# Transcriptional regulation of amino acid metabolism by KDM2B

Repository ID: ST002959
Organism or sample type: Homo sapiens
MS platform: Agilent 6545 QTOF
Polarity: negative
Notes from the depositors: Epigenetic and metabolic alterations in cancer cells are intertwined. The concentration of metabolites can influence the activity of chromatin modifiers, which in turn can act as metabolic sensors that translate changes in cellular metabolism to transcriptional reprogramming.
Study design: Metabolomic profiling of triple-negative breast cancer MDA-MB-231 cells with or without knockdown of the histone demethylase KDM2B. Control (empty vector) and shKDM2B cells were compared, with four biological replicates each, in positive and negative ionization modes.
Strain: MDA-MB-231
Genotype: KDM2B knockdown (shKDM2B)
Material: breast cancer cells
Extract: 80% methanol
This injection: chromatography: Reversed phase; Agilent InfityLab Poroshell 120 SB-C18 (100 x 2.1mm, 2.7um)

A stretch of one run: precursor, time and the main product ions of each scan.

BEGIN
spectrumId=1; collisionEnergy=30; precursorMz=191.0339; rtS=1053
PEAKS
58.9932[9]
87.9238[5]
102.9473[100]
103.9190[5]
111.0077[4]
130.0156[3]
142.9911[2]
146.9373[32]
160.8398[3]
170.9858[5]
END

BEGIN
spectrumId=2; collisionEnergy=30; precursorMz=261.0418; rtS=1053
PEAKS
129.0198[25]
130.0167[100]
131.0123[61]
216.0390[3]
217.0329[17]
218.0308[25]
219.0262[3]
243.0305[10]
244.0290[8]
261.0436[11]
END

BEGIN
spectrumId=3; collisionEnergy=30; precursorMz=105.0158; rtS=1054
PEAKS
72.0776[100]
76.4805[64]
76.6839[51]
101.3144[52]
END

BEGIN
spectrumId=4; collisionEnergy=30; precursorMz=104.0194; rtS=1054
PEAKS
55.0671[39]
59.6274[36]
66.4321[32]
70.3473[100]
75.6331[30]
END

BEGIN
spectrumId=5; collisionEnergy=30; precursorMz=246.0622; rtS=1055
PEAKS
87.0052[5]
101.0210[6]
102.0037[3]
115.0191[3]
172.0297[5]
173.0271[16]
176.9972[6]
180.9875[9]
200.0249[7]
201.0219[19]
204.9886[9]
206.9875[5]
216.0387[3]
217.0360[5]
218.0310[9]
219.0300[8]
226.9919[6]
246.0632[100]
END

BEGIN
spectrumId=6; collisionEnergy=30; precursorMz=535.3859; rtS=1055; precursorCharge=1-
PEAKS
94.9798[10]
306.0381[5]
390.9879[7]
431.0383[6]
489.3792[100]
490.3881[12]
516.5873[6]
END

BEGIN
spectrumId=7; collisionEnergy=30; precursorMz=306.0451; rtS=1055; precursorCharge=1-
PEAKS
129.0199[4]
130.0163[17]
131.0122[23]
145.0285[11]
173.0273[14]
174.0242[100]
175.0191[92]
234.1839[13]
243.0309[7]
244.0290[15]
245.0231[9]
261.0398[8]
262.0379[20]
263.0352[12]
266.9865[15]
287.0395[27]
288.0338[69]
289.0328[25]
END

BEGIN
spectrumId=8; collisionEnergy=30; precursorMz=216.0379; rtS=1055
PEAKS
86.0085[12]
87.0052[4]
116.1173[2]
130.0167[2]
133.0091[4]
143.0351[10]
152.9960[6]
157.8622[2]
166.9918[2]
170.0334[4]
171.0303[45]
176.9972[2]
194.9863[2]
197.0033[4]
198.0248[3]
199.0251[5]
216.0386[100]
END

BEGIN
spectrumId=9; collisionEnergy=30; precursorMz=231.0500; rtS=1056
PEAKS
86.0085[6]
87.0052[5]
99.9246[4]
101.0210[3]
115.9194[3]
116.9274[1]
143.9511[1]
144.9225[1]
147.0049[1]
175.9410[1]
182.9879[2]
185.8743[1]
187.8708[3]
190.9941[2]
200.0195[1]
210.9993[3]
214.0347[2]
231.0516[100]
END

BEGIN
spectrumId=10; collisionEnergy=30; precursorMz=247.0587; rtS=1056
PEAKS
87.0052[9]
101.0210[11]
102.0037[9]
102.9998[10]
112.9849[5]
130.9910[8]
173.0273[32]
174.0224[53]
176.9972[11]
201.0217[43]
202.0176[72]
206.9875[7]
217.0330[10]
218.0313[13]
219.0300[12]
220.0296[10]
226.9919[8]
247.0584[100]
END

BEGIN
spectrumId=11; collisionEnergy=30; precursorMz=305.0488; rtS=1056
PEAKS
130.0167[17]
131.0126[18]
144.0314[8]
145.0279[18]
173.0274[37]
174.0222[100]
175.0192[41]
181.0085[8]
220.9831[9]
234.1884[11]
244.0258[10]
244.9826[13]
261.0438[9]
262.0384[12]
264.9925[9]
286.0413[9]
287.0396[47]
288.0337[38]
END

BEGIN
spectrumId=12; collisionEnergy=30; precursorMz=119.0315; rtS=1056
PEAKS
56.5301[81]
58.1109[83]
69.3714[90]
72.4061[100]
72.9243[96]
74.3677[76]
78.3566[86]
81.8544[92]
99.4128[85]
102.1906[78]
110.9853[81]
115.4015[79]
END

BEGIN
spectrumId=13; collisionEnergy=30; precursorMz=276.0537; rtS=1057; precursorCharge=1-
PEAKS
129.0200[7]
130.0153[66]
131.0123[100]
143.0348[3]
144.0314[34]
145.0285[45]
192.9902[6]
231.0518[6]
232.0474[27]
233.0430[15]
244.0295[4]
257.0459[4]
258.0411[9]
259.0381[3]
276.0547[12]
END

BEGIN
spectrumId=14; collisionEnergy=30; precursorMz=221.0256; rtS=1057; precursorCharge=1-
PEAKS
89.0033[22]
103.9191[4]
113.0008[4]
119.0313[4]
130.0167[8]
131.0121[21]
144.0314[6]
145.0286[16]
154.9916[7]
173.0227[4]
174.0237[38]
175.0187[100]
176.0185[7]
177.8445[8]
184.8784[7]
185.8744[30]
191.0141[6]
203.0149[5]
END

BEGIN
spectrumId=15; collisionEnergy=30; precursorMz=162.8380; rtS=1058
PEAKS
61.0087[2]
89.0034[6]
92.9939[6]
116.9982[3]
118.9908[22]
130.0167[3]
131.0123[4]
137.1543[1]
142.9908[9]
145.0285[2]
162.8380[100]
END

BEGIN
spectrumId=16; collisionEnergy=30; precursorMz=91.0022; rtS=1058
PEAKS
59.8696[14]
63.5699[14]
69.1309[14]
69.8322[100]
70.9137[20]
73.1825[16]
84.2277[13]
END

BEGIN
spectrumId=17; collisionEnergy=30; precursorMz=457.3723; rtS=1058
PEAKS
131.0152[2]
295.2471[9]
313.2577[22]
314.2591[3]
331.2688[23]
332.2717[3]
367.3061[10]
385.3158[56]
386.3149[7]
457.3709[100]
END

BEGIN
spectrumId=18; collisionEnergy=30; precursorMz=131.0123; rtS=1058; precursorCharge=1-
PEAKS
62.0613[48]
67.3800[45]
72.1287[100]
73.3056[52]
74.5298[57]
87.4247[47]
87.9043[51]
88.7769[50]
131.0123[57]
END

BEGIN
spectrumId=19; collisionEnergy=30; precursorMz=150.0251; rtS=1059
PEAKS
55.9619[5]
64.0300[5]
66.0929[4]
93.0015[5]
104.0196[63]
105.0159[100]
111.0031[5]
130.0153[22]
131.0124[34]
END

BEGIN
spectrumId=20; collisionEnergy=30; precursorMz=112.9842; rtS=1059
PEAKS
59.4374[2]
68.9943[100]
71.2570[5]
74.4736[2]
92.9947[3]
112.9837[5]
END

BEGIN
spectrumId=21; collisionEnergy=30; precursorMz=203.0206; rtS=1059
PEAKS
129.0199[7]
130.0167[18]
157.0152[34]
158.0108[100]
160.0269[2]
END

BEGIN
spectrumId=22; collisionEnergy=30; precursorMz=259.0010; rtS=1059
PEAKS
102.9473[13]
128.0233[20]
129.0199[100]
130.0154[66]
131.0123[10]
146.9371[35]
154.9920[22]
174.9973[40]
192.9900[4]
195.0044[8]
215.0422[4]
216.0389[31]
217.0329[18]
219.0085[4]
230.9850[4]
238.9924[6]
241.0380[5]
242.0355[15]
END

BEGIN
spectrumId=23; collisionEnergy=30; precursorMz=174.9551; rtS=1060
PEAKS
71.9015[2]
111.0053[4]
118.9654[9]
144.0314[2]
146.9594[100]
154.9912[11]
160.9761[15]
174.9558[13]
END

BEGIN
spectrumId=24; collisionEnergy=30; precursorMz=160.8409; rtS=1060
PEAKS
61.9793[1]
87.0052[2]
99.0434[2]
101.0229[1]
105.0159[4]
115.9881[2]
116.9274[5]
120.9890[3]
130.0167[2]
131.0123[2]
131.9835[5]
132.9799[7]
141.0058[2]
160.8404[100]
END

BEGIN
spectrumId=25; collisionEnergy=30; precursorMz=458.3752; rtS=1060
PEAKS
60.9735[2]
131.0152[3]
295.2473[16]
296.2500[4]
313.2573[30]
314.2592[13]
315.2546[3]
331.2690[34]
332.2723[14]
367.3059[12]
368.3090[7]
385.3157[100]
386.3149[43]
387.3180[7]
458.3745[88]
END

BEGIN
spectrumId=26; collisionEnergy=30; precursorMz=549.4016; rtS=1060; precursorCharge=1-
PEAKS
63.0116[29]
463.8401[33]
503.3929[100]
504.4014[40]
END

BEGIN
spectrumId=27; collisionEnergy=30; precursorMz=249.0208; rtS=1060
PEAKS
102.0037[6]
102.9997[17]
112.9838[11]
117.0162[6]
131.0123[6]
174.0222[34]
175.0194[78]
184.0017[7]
188.9970[6]
202.0173[46]
203.0149[100]
218.0308[16]
219.0269[11]
220.0296[7]
221.0259[12]
228.9903[16]
231.0517[7]
232.0476[8]
END

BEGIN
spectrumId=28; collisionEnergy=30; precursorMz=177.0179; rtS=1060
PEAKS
61.9714[6]
75.0241[10]
92.9939[82]
113.0008[100]
115.0191[6]
130.0153[11]
130.9953[29]
132.0123[41]
134.9641[7]
141.8673[13]
145.0285[7]
177.0173[22]
END

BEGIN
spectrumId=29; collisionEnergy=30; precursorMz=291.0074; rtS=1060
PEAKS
130.0153[27]
131.0123[73]
144.0313[33]
145.0284[100]
159.0438[12]
166.9918[5]
186.9971[34]
207.0046[13]
218.0311[4]
244.0294[4]
245.0268[6]
246.0627[13]
247.0580[23]
258.0416[5]
259.0392[6]
270.9798[4]
272.0577[4]
273.0564[4]
END

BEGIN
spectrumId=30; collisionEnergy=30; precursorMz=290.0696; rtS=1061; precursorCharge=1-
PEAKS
129.0199[6]
130.0153[57]
131.0123[73]
143.0349[10]
144.0314[88]
145.0285[100]
158.0467[10]
159.0446[14]
186.9969[22]
204.9882[5]
207.0045[8]
228.9902[6]
244.0294[8]
245.0668[6]
246.0636[22]
247.0584[10]
258.0416[8]
290.0709[10]
END
